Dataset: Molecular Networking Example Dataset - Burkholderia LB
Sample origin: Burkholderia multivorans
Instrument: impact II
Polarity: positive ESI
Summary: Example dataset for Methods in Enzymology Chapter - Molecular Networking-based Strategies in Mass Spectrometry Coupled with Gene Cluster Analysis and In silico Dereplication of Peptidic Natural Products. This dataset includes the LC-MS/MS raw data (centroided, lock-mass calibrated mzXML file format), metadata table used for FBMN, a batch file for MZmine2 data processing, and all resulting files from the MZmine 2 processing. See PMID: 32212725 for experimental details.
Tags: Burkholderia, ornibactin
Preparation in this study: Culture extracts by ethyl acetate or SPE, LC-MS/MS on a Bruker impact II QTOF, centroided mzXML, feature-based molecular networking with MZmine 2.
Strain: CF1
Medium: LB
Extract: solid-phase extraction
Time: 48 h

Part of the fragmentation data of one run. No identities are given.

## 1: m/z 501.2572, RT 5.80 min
Tall:
230.113, 70.065
Medium:
155.081, 213.087, 183.149, 233.128
Short:
136.075, 261.123, 337.223, 501.257

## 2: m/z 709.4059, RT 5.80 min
Tall:
215.139, 566.330, 709.405
Medium:
453.246, 316.187, 70.065, 230.113, 340.161
Short:
332.195, 538.335

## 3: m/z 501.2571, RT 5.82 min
Tall:
230.113, 70.065
Medium:
155.081, 213.086, 183.149, 233.128, 136.075, 120.080, 501.257
Short:
261.123

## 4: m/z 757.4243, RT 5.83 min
Tall:
757.422, 211.144, 183.149, 155.081, 70.065, 344.183, 217.133, 246.145
Medium:
227.102, 127.086

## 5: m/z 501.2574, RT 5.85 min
Tall:
230.113, 70.065
Medium:
155.081, 213.086, 183.149, 233.128, 120.081
Short:
136.075, 337.223, 261.123

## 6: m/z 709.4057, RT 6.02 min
Tall:
215.139, 566.329, 709.405
Medium:
70.065, 453.246, 316.187, 340.163, 230.114, 332.196
Short:
101.071

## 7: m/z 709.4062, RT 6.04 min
Tall:
215.139, 709.403, 566.331
Medium:
70.065, 316.186, 453.246, 211.144, 244.129, 183.149
Short:
340.162

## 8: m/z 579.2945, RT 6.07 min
Tall:
229.155, 70.065, 579.296, 289.213
Medium:
440.251, 570.781, 169.097, 141.103, 186.124, 230.158

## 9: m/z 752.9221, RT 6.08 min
Tall:
215.139, 360.193, 653.362, 296.198, 340.162
Medium:
70.065, 197.129, 226.119, 453.246, 263.139

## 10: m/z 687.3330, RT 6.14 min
Tall:
229.154, 687.332, 183.149, 70.065, 385.244, 211.144, 440.249
Medium:
217.082, 230.157, 155.081

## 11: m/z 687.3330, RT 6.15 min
Tall:
229.155, 687.331, 70.065, 183.149, 440.250
Medium:
385.245, 217.082, 211.144, 288.120, 155.082

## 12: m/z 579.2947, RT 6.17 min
Tall:
229.155, 70.065, 579.297
Medium:
440.251, 570.784, 230.159, 212.103, 167.082, 309.145, 141.102
